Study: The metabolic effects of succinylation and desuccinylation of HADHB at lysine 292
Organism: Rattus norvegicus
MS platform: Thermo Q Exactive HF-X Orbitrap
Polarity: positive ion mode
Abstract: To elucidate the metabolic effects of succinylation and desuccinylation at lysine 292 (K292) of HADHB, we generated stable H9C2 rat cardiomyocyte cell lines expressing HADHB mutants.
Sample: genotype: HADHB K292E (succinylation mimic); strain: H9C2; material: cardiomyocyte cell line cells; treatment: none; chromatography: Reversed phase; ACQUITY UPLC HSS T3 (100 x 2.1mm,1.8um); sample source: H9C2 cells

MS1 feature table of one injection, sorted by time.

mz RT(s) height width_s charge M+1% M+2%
304.827 49 5.6e6 9 - - -
434.803 49 4.9e6 9 - - -
620.747 49 4.5e6 5 - - -
656.647 49 3.6e6 8 - - -
362.849 49 3.5e6 7 - - -
306.906 49 3.4e6 10 - - -
592.707 49 3.3e6 8 - - -
356.798 49 3.2e6 14 - - -
240.878 49 2.7e6 12 - - -
424.823 49 2.0e6 4 - - -
634.720 49 1.9e6 9 - - -
150.059 49 1.7e6 6 - - -
197.078 49 1.7e6 14 - - -
170.061 49 1.6e6 9 - - -
364.827 49 1.3e6 7 - - -
202.970 50 1.1e7 5 - - -
536.745 50 1.0e7 10 - - -
351.003 50 1.0e7 4 - - -
304.890 50 1.0e7 8 - - -
444.873 50 9.7e6 6 - - -
476.789 50 9.5e6 10 - - -
502.831 50 9.0e6 4 - - -
302.829 50 8.7e6 9 - - -
560.789 50 8.4e6 5 - - -
480.781 50 8.0e6 10 - - -
123.972 50 7.8e6 14 - - -
408.959 50 7.8e6 4 - - -
500.835 50 7.6e6 5 - - -
386.917 50 7.6e6 4 - - -
466.920 50 7.5e6 4 - - -
422.823 50 6.5e6 10 - - -
596.701 50 6.2e6 10 - - -
284.972 50 6.0e6 4 - - -
618.749 50 6.0e6 6 - - -
594.703 50 5.7e6 10 - - -
318.887 50 5.7e6 7 - - -
328.956 50 5.6e6 4 - - -
299.008 50 5.3e6 4 - - -
526.876 50 5.2e6 3 - - -
328.935 50 5.0e6 5 - - -
584.836 50 4.9e6 4 - - -
678.701 50 4.8e6 6 - - -
224.952 50 4.7e6 9 - - -
320.884 50 4.7e6 6 - - -
326.875 50 4.7e6 4 - - -
558.793 50 4.6e6 6 - - -
562.781 50 4.6e6 5 - - -
378.846 50 4.5e6 5 - - -
524.878 50 4.4e6 4 - - -
676.702 50 4.3e6 5 - - -
217.006 50 4.0e6 4 - - -
433.004 50 4.0e6 4 - - -
642.790 50 3.9e6 4 - - -
490.962 50 3.8e6 4 - - -
468.914 50 3.8e6 4 - - -
496.756 50 3.2e6 5 - - -
736.660 50 3.2e6 9 - - -
460.845 50 3.2e6 4 - - -
610.673 50 3.1e6 10 - - -
458.848 50 3.1e6 4 - - -
446.871 50 3.0e6 3 - - -
364.846 50 2.8e6 4 - - -
734.667 50 2.7e6 9 - - -
702.742 50 2.7e6 4 - - -
710.616 50 2.5e6 10 - - -
308.879 50 2.4e6 4 - - -
852.570 50 2.3e6 6 - - -
700.746 50 2.3e6 4 - - -
342.929 50 2.3e6 3 - - -
332.924 50 2.2e6 4 - - -
640.798 50 2.0e6 9 - - -
317.114 50 1.6e6 12 - - -
694.662 50 1.5e6 4 - - -
368.835 50 1.4e6 3 - - -
224.903 51 1.0e7 11 - - -
538.747 51 8.1e6 9 - - -
178.925 51 6.9e6 10 - - -
352.801 51 5.8e6 14 - - -
262.925 51 5.7e6 6 - - -
274.964 51 5.7e6 5 - - -
376.845 51 5.4e6 5 - - -
436.803 51 5.0e6 5 - - -
654.659 51 4.7e6 11 - - -
652.662 51 4.3e6 10 - - -
612.672 51 4.1e6 8 - - -
552.720 51 4.0e6 9 - - -
504.823 51 4.0e6 3 - - -
712.617 51 4.0e6 10 - - -
306.889 51 3.5e6 5 - - -
616.752 51 3.4e6 4 - - -
554.711 51 3.0e6 7 - - -
492.764 51 2.9e6 5 - - -
250.920 51 2.8e6 5 - - -
670.622 51 2.8e6 10 - - -
180.922 51 2.8e6 7 - - -
582.834 51 2.6e6 4 - - -
400.889 51 2.5e6 4 - - -
550.722 51 2.4e6 7 - - -
794.612 51 2.3e6 4 - - -
150.977 51 2.3e6 4 - - -
560.706 51 2.3e6 9 - - -
482.778 51 2.0e6 4 - - -
284.859 51 1.7e6 13 - - -
124.938 51 1.3e6 5 - - -
340.822 51 1.1e7 15 - - -
412.761 51 6.0e6 10 - - -
192.961 51 3.3e6 7 - - -
472.712 51 3.2e6 7 - - -
668.629 51 2.3e6 8 - - -
357.261 51 1.8e6 12 - - -
252.917 51 1.6e6 4 - - -
728.581 51 1.6e6 7 - - -
650.662 51 1.4e6 7 - - -
79.990 52 4.7e6 10 - - -
414.755 52 3.6e6 10 - - -
183.975 53 6.9e6 11 - - -
468.717 53 2.8e6 13 - - -
334.748 53 2.7e6 4 - - -
666.527 53 2.5e6 4 - - -
708.527 53 2.3e6 5 - - -
768.579 53 1.9e6 4 - - -
510.620 53 1.3e6 4 - - -
570.661 54 6.2e6 6 - - -
588.618 54 4.3e6 5 - - -
470.714 54 3.9e6 13 - - -
564.582 54 2.7e6 5 - - -
780.449 54 2.5e6 4 - - -
342.820 54 2.5e6 13 - - -
710.525 54 2.0e6 4 - - -
482.744 54 2.0e6 6 - - -
762.497 54 2.0e6 4 - - -
568.577 54 1.3e6 3 - - -
428.731 54 1.3e6 6 - - -
186.118 54 6.5e6 14 - - -
530.655 54 4.6e6 4 - - -
576.634 54 4.1e6 9 - - -
646.575 54 3.8e6 4 - - -
830.520 54 3.7e6 8 - - -
866.431 54 2.5e6 4 - - -
772.563 54 2.4e6 8 - - -
822.446 54 2.1e6 3 - - -
562.585 54 2.0e6 4 - - -
526.677 54 2.0e6 13 - - -
378.730 54 2.0e6 4 - - -
322.862 54 1.8e6 7 - - -
207.059 54 1.6e6 7 - - -
542.118 54 1.5e6 5 - - -
438.732 54 1.5e6 3 - - -
209.114 54 1.2e6 5 - - -
422.874 54 1.1e6 4 - - -
546.616 55 5.6e6 5 - - -
606.569 55 5.5e6 6 - - -
604.569 55 3.7e6 4 - - -
782.439 55 3.3e6 3 - - -
350.985 55 3.1e6 4 - - -
610.563 55 3.1e6 3 - - -
770.573 55 2.3e6 8 - - -
216.881 55 1.9e6 4 - - -
502.633 55 1.6e6 3 - - -
171.100 55 1.5e6 15 - - -
390.755 55 1.4e6 5 - - -
188.176 56 2.9e6 7 - - -
207.973 56 2.3e6 17 - - -
287.993 56 1.3e6 4 - - -
180.148 57 3.0e6 14 - - -
201.089 57 2.8e6 14 - - -
166.047 57 1.5e6 5 - - -
157.084 57 1.2e6 10 - - -
284.971 57 9.6e6 2 - - -
466.920 57 9.0e6 2 - - -
187.999 57 8.6e6 3 - - -
386.916 57 8.0e6 3 - - -
162.050 57 7.0e6 4 - - -
328.955 57 6.6e6 2 - - -
524.879 57 5.0e6 2 - - -
150.014 57 3.5e6 5 - - -
219.027 57 2.7e6 5 - - -
142.047 57 2.4e6 16 - - -
309.204 57 2.2e6 7 - - -
308.955 57 1.3e6 6 - - -
165.090 57 1.2e6 8 - - -
374.037 57 1.0e6 4 - - -
307.652 58 8.0e6 3 - - -
102.034 58 7.7e6 2 - - -
277.063 58 7.6e6 4 - - -
104.071 58 7.4e6 4 - - -
164.008 58 6.4e6 5 - - -
198.085 58 6.4e6 3 - - -
94.046 58 5.1e6 3 - - -
160.181 58 5.0e6 5 - - -
156.077 58 4.8e6 4 - - -
399.146 58 4.7e6 3 - - -
115.123 58 4.6e6 3 - - -
300.646 58 4.3e6 2 - - -
98.097 58 4.1e6 5 - - -
175.119 58 3.1e6 7 - - -
263.146 58 3.0e6 3 - - -
151.048 58 2.4e6 5 - - -
152.032 58 2.3e6 19 - - -
244.080 58 2.1e6 15 - - -
